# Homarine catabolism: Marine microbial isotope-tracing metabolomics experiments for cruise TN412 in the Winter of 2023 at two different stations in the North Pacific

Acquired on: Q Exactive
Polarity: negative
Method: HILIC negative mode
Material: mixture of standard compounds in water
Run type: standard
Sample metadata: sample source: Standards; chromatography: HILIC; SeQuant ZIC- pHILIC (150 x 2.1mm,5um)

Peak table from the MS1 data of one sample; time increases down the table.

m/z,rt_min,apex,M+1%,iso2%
88.039,12.46,2.9e5,-,-
140.018,12.48,1.1e5,-,-
61.036,12.48,5.9e4,-,-
79.956,12.49,5.9e4,-,-
191.982,12.51,9.4e4,-,-
211.912,12.51,5.7e4,-,-
212.236,12.51,4.3e4,-,-
208.950,12.53,4.8e4,-,-
134.046,12.54,4.6e4,-,-
149.054,12.56,5.1e4,-,-
133.984,12.57,1.5e5,-,-
135.944,12.57,1.2e5,-,-
61.002,12.57,7.7e4,-,-
146.054,12.57,5.5e4,-,-
178.002,12.57,5.4e4,-,-
174.078,12.57,5.3e4,-,-
112.039,12.57,5.3e4,-,-
230.105,12.57,4.3e4,-,-
196.062,12.57,4.1e4,-,-
137.054,12.57,4.1e4,-,-
76.987,12.59,1.4e5,-,-
139.025,12.59,8.5e4,-,-
167.057,12.63,3.9e4,-,-
108.039,12.65,6.6e4,-,-
61.017,12.66,3.5e5,-,-
61.027,12.68,6.9e4,-,-
115.075,12.69,1.6e5,-,-
200.041,12.69,1.2e5,-,-
214.081,12.69,1.0e5,-,-
142.050,12.69,6.4e4,-,-
182.043,12.71,5.2e4,-,-
216.018,12.71,4.5e4,-,-
240.034,12.71,4.3e4,-,-
76.990,12.74,3.3e5,-,-
122.035,12.74,2.3e5,-,-
213.074,12.74,1.5e5,-,-
116.071,12.76,7.0e4,-,-
258.032,12.76,5.8e4,-,-
80.916,12.76,4.2e4,-,-
274.010,12.76,3.9e4,-,-
